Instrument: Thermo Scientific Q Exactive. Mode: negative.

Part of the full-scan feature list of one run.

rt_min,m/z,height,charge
14.34,472.207,1.3e5,-
14.34,432.815,1.2e5,-
14.34,609.124,1.2e5,-
14.34,238.859,9.5e4,-
14.34,159.965,8.2e4,-
14.34,158.057,7.7e4,-
14.34,239.968,7.2e4,-
14.34,434.794,7.2e4,-
14.34,510.143,6.8e4,-
14.34,396.857,6.3e4,-
14.34,396.838,6.1e4,-
14.34,230.913,5.6e4,-
14.34,686.811,5.6e4,-
14.34,196.926,5.6e4,-
14.34,434.813,5.5e4,-
14.34,450.122,5.2e4,-
14.34,549.102,5.1e4,-
14.34,552.875,4.6e4,-
14.37,132.946,3.5e5,-
14.37,490.857,3.0e5,1
14.37,256.947,2.9e5,-
14.37,394.859,2.6e5,-
14.37,452.901,2.5e5,-
14.37,354.924,2.1e5,-
14.37,506.888,2.0e5,-
14.37,159.939,1.9e5,-
14.37,550.878,1.3e5,-
14.37,160.968,9.8e4,-
14.37,336.836,8.9e4,-
14.37,548.898,7.8e4,-
14.37,590.813,7.4e4,-
14.37,216.994,7.4e4,-
14.37,116.978,7.3e4,-
14.37,214.955,7.2e4,-
14.37,648.855,6.0e4,-
14.37,454.880,5.7e4,-
14.37,356.922,5.7e4,-
14.37,590.832,5.4e4,-
14.37,508.886,5.4e4,-
14.37,298.880,5.1e4,-
14.37,139.994,4.8e4,-
14.37,299.002,4.7e4,-
14.37,530.792,4.7e4,-
14.37,592.811,4.3e4,-
14.37,195.051,4.3e4,-
14.37,258.945,4.2e4,-
14.39,296.882,2.7e5,-
14.39,374.949,1.9e5,-
14.39,290.935,1.2e5,-
14.39,143.970,1.2e5,-
14.39,448.846,1.2e5,-
14.39,106.041,1.2e5,-
14.39,492.836,1.2e5,-
14.39,388.912,9.8e4,-
14.39,336.971,8.7e4,-
14.39,157.930,8.6e4,-
14.39,454.899,7.7e4,-
14.39,494.834,6.5e4,-
14.39,335.139,6.4e4,-
14.39,299.989,5.8e4,-
14.39,229.009,5.3e4,-
14.41,192.957,2.8e5,-
14.41,156.968,9.7e4,-
14.41,328.890,7.1e4,-
14.41,336.817,5.5e4,-
14.44,160.001,5.2e4,-
14.51,120.012,9.2e4,-
14.51,159.053,7.8e4,-
14.51,121.014,4.7e4,-
14.53,116.959,1.6e5,-
14.53,136.991,8.6e4,-
14.56,160.949,2.8e5,-
14.58,96.969,8.0e4,-
14.63,77.015,1.4e5,-
14.65,161.944,5.6e4,-
14.65,117.955,5.0e4,-
14.68,110.072,4.7e4,-
14.70,136.892,2.1e5,-
14.70,93.046,7.0e4,-
14.70,255.014,4.7e4,-
14.72,76.970,2.0e5,-
14.72,162.940,1.9e5,-
14.72,156.928,1.7e5,-
14.72,95.980,1.2e5,-
14.72,220.887,1.0e5,-
14.72,236.918,9.2e4,-
14.72,318.864,6.5e4,-
14.75,156.927,2.4e5,-
14.75,189.013,1.3e5,-
14.75,278.929,1.2e5,-
14.75,135.895,7.6e4,-
14.75,96.977,7.3e4,-
14.75,188.905,6.8e4,-
14.75,302.890,6.6e4,-
14.75,365.051,4.7e4,-
14.77,270.003,1.2e5,-
14.77,286.916,1.0e5,-
14.77,239.040,5.7e4,-
14.77,294.960,5.2e4,-
14.77,126.860,4.4e4,-
14.80,73.029,4.6e5,1
14.80,196.983,3.0e5,-
14.80,220.944,1.9e5,-
14.80,100.985,1.4e5,-
14.80,313.171,1.3e5,-
14.80,144.975,1.1e5,-
14.80,376.963,6.2e4,-
14.80,336.971,5.8e4,-
14.80,360.932,5.7e4,-
14.80,300.991,4.9e4,-
14.82,176.983,4.6e5,-
14.82,96.976,4.3e5,-
14.82,114.934,2.5e5,-
14.82,101.981,1.9e5,-
14.82,195.906,1.8e5,-
14.82,159.939,1.6e5,-
14.82,118.927,1.2e5,-
14.82,237.953,1.1e5,-
14.82,135.971,1.1e5,-
14.82,302.948,1.0e5,-
14.82,162.960,9.3e4,-
14.82,272.883,7.9e4,-
14.82,157.052,7.1e4,-
14.82,203.028,7.1e4,-
14.82,310.935,6.3e4,-
14.82,368.919,6.2e4,-
14.82,128.045,5.8e4,-
14.82,188.939,5.1e4,-
14.84,224.165,4.1e5,1
14.84,344.958,3.4e5,-
14.84,105.038,3.3e5,-
14.84,232.979,2.5e5,-
14.84,156.001,2.1e5,-
14.84,278.000,1.7e5,-
14.84,270.942,1.7e5,-
14.84,173.957,1.7e5,-
14.84,232.924,1.4e5,-
14.84,98.975,1.2e5,-
14.84,384.951,1.1e5,-
14.84,466.953,8.8e4,-
14.84,197.994,8.6e4,-
14.84,293.999,7.9e4,-
14.84,178.983,7.5e4,-
14.84,137.036,6.5e4,-
14.84,157.005,5.7e4,-
14.87,352.945,2.0e5,-
14.87,235.181,1.4e5,-
14.87,99.038,1.1e5,-
14.87,381.009,9.1e4,-
14.87,168.066,7.8e4,-
14.87,82.003,7.3e4,-
14.89,166.983,3.9e5,-
14.89,140.997,3.8e5,-
14.89,236.065,3.6e5,-
14.89,197.048,3.4e5,-
14.89,426.961,3.0e5,-
14.89,508.964,2.8e5,-
14.89,434.948,1.8e5,-
14.89,352.213,1.5e5,-
14.89,227.005,1.4e5,-
14.89,283.028,1.1e5,-
14.89,156.998,9.6e4,-
14.89,494.969,9.4e4,-
14.89,282.057,9.0e4,-
14.91,442.992,4.1e5,-
14.91,180.037,3.9e5,-
14.91,598.954,3.3e5,-
14.91,201.020,2.9e5,-
14.91,524.995,2.2e5,-
14.91,516.951,2.1e5,-
14.91,265.075,1.9e5,-
14.91,141.039,1.5e5,-
14.91,258.987,1.4e5,-
14.91,638.947,1.4e5,-
14.91,117.001,1.3e5,-
14.91,263.148,1.3e5,-
14.91,268.041,1.1e5,-
14.91,720.951,1.1e5,-
14.91,299.006,1.1e5,-
14.91,364.060,8.8e4,-
14.94,590.967,3.0e5,-
14.94,576.972,1.6e5,-
14.94,483.966,1.2e5,-
14.94,524.966,1.2e5,-
14.94,267.090,1.2e5,-
14.96,504.971,2.4e5,-
14.96,754.973,2.3e5,-
14.96,565.969,1.5e5,-
14.96,198.075,1.3e5,-
14.96,98.975,1.2e5,-
14.96,180.932,1.1e5,-
14.96,546.473,1.1e5,-
14.96,212.090,7.1e4,-
14.96,346.011,4.5e4,-
14.98,545.972,4.1e5,-
14.98,822.981,3.1e5,-
14.98,343.001,2.6e5,-
14.98,425.004,1.9e5,-
14.98,729.976,1.8e5,-
14.98,137.027,1.7e5,-
14.98,486.006,1.5e5,-
14.98,845.968,1.4e5,-
14.98,763.963,1.2e5,-
14.98,507.007,5.2e4,-
15.00,658.975,3.9e5,1
15.00,672.970,2.3e5,-
15.00,345.219,1.8e5,-
15.00,802.952,1.7e5,-
15.00,203.032,1.7e5,-
15.00,224.999,1.6e5,-
15.00,884.956,1.5e5,-
15.00,836.976,1.4e5,-
15.00,180.931,1.4e5,-
15.00,350.044,1.3e5,-
15.00,364.979,8.7e4,-
15.00,582.981,6.5e4,-
15.00,95.025,5.7e4,-
15.03,118.969,3.6e5,-
15.03,731.012,3.5e5,-
15.03,635.991,3.2e5,1
15.03,554.015,2.4e5,-
15.03,813.015,2.2e5,-
15.03,647.972,1.8e5,-
15.03,82.003,1.8e5,-
15.03,639.956,1.7e5,-
15.03,587.476,1.6e5,-
15.03,770.976,1.4e5,-
15.03,135.045,1.1e5,-
15.03,966.958,6.9e4,-
15.04,576.998,3.4e5,-
15.04,803.961,3.3e5,-
15.04,606.970,2.1e5,-
15.04,721.959,1.8e5,-
15.04,987.011,1.8e5,-
15.04,874.987,1.6e5,-
15.04,344.810,1.5e5,-
15.04,607.473,5.9e4,-
15.04,292.003,5.7e4,-
15.04,426.737,5.3e4,-
15.05,375.179,2.0e5,-
15.05,751.982,1.6e5,-
15.05,886.465,1.5e5,-
15.05,927.467,1.3e5,-
15.05,650.013,7.2e4,-
15.06,140.992,3.5e5,-
15.06,688.973,2.3e5,-
15.06,511.026,2.1e5,-
15.06,429.023,2.1e5,-
15.06,140.990,1.5e5,-
15.06,140.910,1.4e5,-
15.06,740.979,2.5e5,-
15.06,792.482,2.4e5,-
15.06,636.493,1.4e5,-
15.07,927.968,2.3e5,-
15.07,623.982,1.9e5,-
15.07,344.813,1.5e5,-
15.07,263.149,7.4e4,-
15.07,504.995,6.8e4,-
15.07,99.038,6.3e4,-
15.08,141.049,2.2e5,-
15.08,129.056,1.5e5,-
15.08,996.988,1.4e5,-
15.08,223.058,1.2e5,-
15.08,282.975,6.8e4,-
15.08,92.034,6.5e4,-
15.08,299.006,5.7e4,-
15.08,705.984,5.5e4,-
15.08,98.975,5.3e4,-
15.09,140.985,2.5e5,-
15.09,141.123,1.8e5,-
15.09,822.506,1.4e5,-
15.09,103.040,7.4e4,-
15.10,141.041,3.9e5,-
15.10,124.001,3.7e5,-
15.10,628.477,2.3e5,-
15.10,82.003,2.0e5,-
15.10,140.982,1.9e5,-
15.10,223.916,1.3e5,-
15.11,140.992,4.5e5,-
15.11,512.986,3.2e5,-
15.11,710.480,2.9e5,2
15.11,956.487,2.8e5,-
15.11,904.984,2.5e5,-
15.11,967.966,2.1e5,-
15.11,621.999,1.9e5,-
15.11,792.983,1.6e5,-
15.11,140.009,1.3e5,-
15.11,212.090,7.8e4,-
15.12,751.481,4.2e5,-
15.12,534.493,3.8e5,-
15.12,860.994,3.8e5,-
15.12,362.982,2.7e5,-
15.12,728.021,2.5e5,-
15.12,141.048,2.4e5,-
15.12,908.018,2.2e5,-
15.12,563.012,2.0e5,-
15.12,141.054,1.8e5,-
15.12,961.001,1.7e5,-
15.12,721.958,1.6e5,-
15.12,456.017,1.3e5,-
15.12,389.005,8.0e4,-
15.12,526.987,8.0e4,-
15.12,856.943,6.7e4,-
15.13,140.838,1.3e5,-
15.13,97.026,1.3e5,-
15.14,128.004,3.1e5,-
15.14,699.501,7.3e4,-
15.15,968.467,1.6e5,-
15.15,621.008,1.6e5,-
15.15,676.992,1.5e5,-
15.16,198.975,2.3e5,-
15.16,650.013,6.7e4,-
15.17,863.006,2.9e5,-
15.17,878.998,2.1e5,-
15.17,675.039,1.7e5,-
15.18,874.486,3.1e5,-
15.18,82.003,1.9e5,-
15.18,141.236,1.1e5,-
15.18,507.007,7.7e4,-
15.18,576.973,7.2e4,-
15.18,851.525,6.2e4,-
15.18,129.092,5.3e4,-
15.19,659.001,3.5e5,-
15.19,142.966,1.2e5,-
15.19,636.493,7.9e4,-
15.19,754.973,6.8e4,-
15.19,352.212,6.3e4,-
15.20,292.003,1.4e5,-
15.20,318.068,7.9e4,-
15.20,125.993,7.9e4,-
15.20,669.001,7.4e4,-
15.20,210.008,7.1e4,-
15.20,86.025,4.6e4,-
15.20,728.523,1.6e5,-
15.20,534.994,1.6e5,-
15.20,203.032,8.6e4,-
15.20,690.993,5.5e4,-
15.21,646.018,2.7e5,-
15.21,628.477,2.1e5,-
15.21,140.008,1.2e5,-
15.21,87.045,8.3e4,-
15.21,705.985,7.1e4,-
15.22,955.988,3.0e5,-
15.22,141.049,2.4e5,-
15.22,227.087,1.4e5,-
15.23,140.910,1.5e5,-
15.23,942.998,1.4e5,-
15.23,72.072,4.7e4,-
15.24,140.985,2.7e5,-
15.24,444.985,2.3e5,-
15.24,744.514,2.0e5,-
15.24,197.048,1.6e5,-
15.24,115.076,1.6e5,-
15.25,563.013,3.7e5,-
15.25,833.484,2.8e5,-
15.25,554.015,2.3e5,-
15.25,874.986,1.5e5,-
15.25,140.009,1.5e5,-
15.25,176.983,7.8e4,-
15.25,305.077,6.7e4,-
15.26,141.041,4.5e5,-
15.26,781.003,3.7e5,-
15.26,792.483,3.6e5,-
15.26,633.979,1.8e5,-
15.27,141.048,3.2e5,-
15.27,185.076,1.7e5,-
15.28,914.985,4.1e5,-
15.28,658.975,3.8e5,-
15.28,94.980,2.4e5,-
15.28,635.991,2.3e5,-
15.28,83.025,8.7e4,-
15.28,505.767,6.8e4,-
15.29,141.037,3.9e5,-
15.29,280.978,3.4e5,-
15.29,225.027,3.4e5,-
15.29,933.028,3.4e5,-
15.29,576.998,2.9e5,1
15.29,956.488,1.9e5,-
15.29,141.050,1.6e5,-
15.29,85.595,8.7e4,-
15.29,364.979,7.8e4,-
15.29,504.996,7.7e4,-
15.29,122.033,7.3e4,-
15.29,783.026,6.7e4,-
15.29,80.925,5.3e4,-
15.30,115.040,2.9e5,-
15.30,388.272,1.9e5,-
15.30,224.999,1.6e5,-
15.30,676.993,9.1e4,-
15.30,507.007,6.9e4,-
15.31,143.107,1.2e5,-
15.32,703.011,4.3e5,-
15.32,82.003,2.3e5,-
15.32,226.027,2.2e5,-
15.32,605.017,2.1e5,-
15.32,921.548,1.7e5,-
15.32,961.003,1.6e5,-
15.32,386.939,1.5e5,-
15.32,329.988,8.7e4,-
15.32,658.501,7.1e4,-
